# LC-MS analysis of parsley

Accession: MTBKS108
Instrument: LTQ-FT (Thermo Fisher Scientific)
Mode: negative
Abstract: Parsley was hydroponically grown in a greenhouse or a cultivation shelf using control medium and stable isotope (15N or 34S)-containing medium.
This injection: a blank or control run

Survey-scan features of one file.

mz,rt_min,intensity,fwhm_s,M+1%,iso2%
614.1599,25.29,1.3e3,15,-,-
690.9280,25.29,1.1e3,15,-,-
552.7460,25.29,1.1e3,10,-,-
281.9681,25.29,8.0e2,42,-,-
690.9388,25.40,1.2e3,35,-,-
552.7543,25.40,1.0e3,46,-,-
1381.8328,25.40,8.9e2,37,-,-
614.1686,25.45,1.4e3,35,-,-
1105.4767,25.45,8.8e2,12,-,-
789.6382,25.45,8.7e2,29,-,-
614.1876,25.59,1.1e3,17,-,-
789.6497,25.64,7.0e2,11,-,-
273.0211,25.69,8.0e2,95,-,-
235.9261,25.73,7.5e2,102,-,-
614.1631,25.77,1.4e3,17,-,-
690.9226,25.77,9.2e2,11,-,-
552.7421,25.77,8.8e2,11,-,-
331.9321,25.77,7.3e2,184,-,-
690.9348,25.82,1.2e3,32,-,-
552.7497,25.82,1.1e3,23,-,-
1105.4791,25.82,7.7e2,13,-,-
690.9473,26.02,1.2e3,36,-,-
1381.8602,26.02,8.5e2,15,-,-
253.9550,26.14,9.7e2,91,-,-
614.1874,26.18,6.7e2,10,-,-
552.7654,26.23,1.1e3,15,-,-
253.9556,26.23,6.8e2,21,-,-
690.9240,26.35,1.1e3,9,-,-
1105.4863,26.43,8.6e2,23,-,-
1348.9419,26.43,8.3e2,125,-,-
502.5058,26.43,7.0e2,70,-,-
552.7673,26.59,1.1e3,25,-,-
253.9554,26.68,6.8e2,13,-,-
690.9027,26.80,9.3e2,17,-,-
281.9498,26.84,2.0e3,92,-,-
614.1557,26.99,1.5e3,29,-,-
552.7412,26.99,1.2e3,26,-,-
789.6235,26.99,1.0e3,29,-,-
690.9249,27.04,1.2e3,29,-,-
614.1458,27.16,1.2e3,22,-,-
552.7320,27.16,9.4e2,22,-,-
502.4880,27.20,6.9e2,24,-,-
1265.9841,27.40,1.2e3,317,-,-
614.1778,27.44,1.3e3,64,-,-
690.9509,27.44,1.2e3,57,-,-
235.9259,27.48,6.8e2,38,-,-
552.7956,27.52,1.0e3,13,-,-
789.6642,27.56,8.4e2,23,-,-
614.1901,27.61,1.2e3,24,-,-
690.9623,27.75,1.1e3,20,-,-
552.7714,27.75,9.9e2,31,-,-
789.6490,27.83,8.1e2,34,-,-
235.9260,27.93,9.3e2,45,-,-
690.9247,27.97,1.1e3,25,-,-
1381.8465,28.09,7.9e2,17,-,-
690.9380,28.13,8.4e2,17,-,-
614.1400,28.17,1.2e3,12,-,-
235.9262,28.17,9.6e2,74,-,-
1105.4428,28.24,8.1e2,32,-,-
614.1632,28.35,1.1e3,22,-,-
552.7484,28.35,9.1e2,15,-,-
281.9498,28.40,1.0e3,34,-,-
614.1539,28.44,1.3e3,61,-,-
690.9267,28.44,1.3e3,17,-,-
552.7414,28.44,1.1e3,34,-,-
789.6249,28.44,8.6e2,53,-,-
1105.4644,28.44,8.4e2,42,-,-
552.7167,28.62,7.1e2,12,-,-
614.1243,28.77,1.0e3,26,-,-
552.7311,28.80,1.0e3,35,-,-
690.9207,28.89,1.1e3,26,-,-
614.1444,28.92,1.4e3,17,-,-
789.6095,28.92,8.3e2,62,-,-
552.7227,29.01,9.2e2,33,-,-
789.5923,29.01,8.0e2,16,-,-
614.1307,29.05,1.2e3,17,-,-
552.7180,29.05,9.8e2,17,-,-
690.9102,29.08,1.3e3,43,-,-
518.0933,29.08,7.5e2,755,-,-
690.9271,29.29,1.2e3,22,-,-
614.1695,29.29,8.2e2,15,-,-
789.6312,29.29,7.6e2,22,-,-
281.9498,29.37,8.3e2,32,-,-
235.9261,29.41,1.0e3,28,-,-
552.7493,29.41,8.8e2,27,-,-
614.1521,29.45,1.3e3,36,-,-
281.9498,29.48,8.3e2,28,-,-
299.0202,29.48,7.5e2,32,-,-
789.6163,29.61,7.6e2,19,-,-
690.9141,29.73,1.2e3,28,-,-
1105.4164,29.80,8.6e2,23,-,-
690.8952,29.84,1.2e3,9,-,-
235.9261,29.84,9.3e2,16,-,-
789.5917,29.84,8.4e2,14,-,-
614.1284,29.92,1.3e3,54,-,-
552.7159,29.92,1.0e3,38,-,-
614.1132,30.06,1.2e3,15,-,-
552.7022,30.06,9.7e2,14,-,-
690.8820,30.10,1.1e3,16,-,-
235.9261,30.15,1.1e3,17,-,-
690.8943,30.23,1.2e3,42,-,-
552.7202,30.23,1.1e3,35,-,-
1105.4259,30.27,7.7e2,28,-,-
690.8807,30.34,1.2e3,23,-,-
552.7054,30.34,1.1e3,24,-,-
614.1317,30.42,1.5e3,49,-,-
235.9262,30.46,8.4e2,21,-,-
299.0204,30.46,7.3e2,65,-,-
552.7130,30.54,1.1e3,29,-,-
1381.7421,30.54,8.1e2,24,-,-
1105.4059,30.80,8.5e2,41,-,-
235.9262,30.83,9.6e2,84,-,-
1105.4489,30.91,8.1e2,18,-,-
690.9025,31.02,1.3e3,29,-,-
552.7316,31.10,1.0e3,20,-,-
789.6012,31.10,9.3e2,29,-,-
1105.4346,31.10,8.0e2,9,-,-
518.4666,31.13,8.8e2,305,-,-
690.9158,31.21,1.3e3,34,-,-
614.1723,31.25,1.3e3,21,-,-
552.7501,31.25,1.1e3,12,-,-
1105.4795,31.25,7.7e2,16,-,-
614.1636,31.29,1.1e3,14,-,-
690.9307,31.29,1.0e3,19,-,-
789.6386,31.29,9.0e2,21,-,-
614.1541,31.32,1.2e3,21,-,-
614.1868,31.44,7.5e2,19,-,-
690.9048,31.64,1.4e3,28,-,-
1381.7776,31.64,9.3e2,46,-,-
614.1387,31.68,1.6e3,21,-,-
552.7269,31.68,1.3e3,26,-,-
921.2022,31.68,6.9e2,53,-,-
299.0204,31.79,1.2e3,50,-,-
552.7372,31.87,1.0e3,34,-,-
281.9498,31.91,1.1e3,39,-,-
281.0097,31.96,7.7e2,16,-,-
309.9632,31.96,7.0e2,21,-,-
552.7295,32.02,1.3e3,15,-,-
1105.4361,32.02,1.0e3,46,-,-
502.4854,32.02,7.2e2,50,-,-
690.8863,32.20,1.2e3,19,-,-
552.7127,32.20,7.6e2,25,-,-
614.1090,32.23,1.0e3,12,-,-
552.7012,32.23,8.5e2,19,-,-
552.7205,32.32,8.3e2,18,-,-
614.1301,32.44,1.1e3,18,-,-
690.8938,32.44,1.1e3,14,-,-
789.5864,32.44,8.3e2,35,-,-
1105.4154,32.44,7.4e2,19,-,-
614.1440,32.62,1.3e3,18,-,-
789.6082,32.62,1.1e3,20,-,-
1105.4402,32.62,7.9e2,28,-,-
235.9261,32.66,8.8e2,52,-,-
690.9263,32.80,1.2e3,29,-,-
1381.7982,32.80,9.6e2,37,-,-
614.1502,32.83,1.3e3,45,-,-
552.7359,32.83,1.1e3,45,-,-
1105.4595,32.83,9.0e2,15,-,-
789.6168,32.83,8.6e2,64,-,-
235.9259,32.87,9.6e2,49,-,-
614.1599,32.92,1.1e3,25,-,-
789.6330,32.92,8.0e2,22,-,-
789.6020,33.03,9.1e2,32,-,-
690.8995,33.10,1.2e3,34,-,-
235.9264,33.26,7.9e2,28,-,-
1105.4447,33.38,8.5e2,51,-,-
789.5935,33.48,8.0e2,16,-,-
614.1579,33.61,1.2e3,36,-,-
235.9260,33.61,9.8e2,27,-,-
614.1416,33.83,1.4e3,6,-,-
552.7275,33.83,1.3e3,18,-,-
502.4854,33.83,7.7e2,73,-,-
552.7478,33.91,9.5e2,22,-,-
1381.8285,33.91,9.0e2,15,-,-
1105.4719,33.91,7.9e2,15,-,-
789.6303,33.91,6.8e2,19,-,-
1105.4352,33.97,8.8e2,56,-,-
1381.7845,34.01,9.9e2,60,-,-
690.8921,34.15,1.4e3,13,-,-
1105.4061,34.15,8.1e2,20,-,-
614.1278,34.19,1.5e3,26,-,-
552.7225,34.19,1.3e3,18,-,-
235.9261,34.19,9.5e2,72,-,-
614.1541,34.31,1.3e3,9,-,-
690.9220,34.31,1.2e3,9,-,-
552.7399,34.31,9.5e2,12,-,-
552.7307,34.43,1.0e3,32,-,-
690.9079,34.54,1.4e3,26,-,-
614.1428,34.54,1.4e3,25,-,-
789.6068,34.54,9.4e2,21,-,-
690.8946,34.66,1.3e3,14,-,-
789.5910,34.66,9.8e2,16,-,-
502.4711,34.66,7.4e2,9,-,-
614.1263,34.70,1.4e3,21,-,-
235.9260,34.85,8.8e2,71,-,-
614.1426,34.97,1.3e3,26,-,-
552.7268,34.97,1.0e3,35,-,-
789.6012,34.97,7.6e2,26,-,-
552.7188,35.00,7.4e2,26,-,-
552.7380,35.08,1.2e3,51,-,-
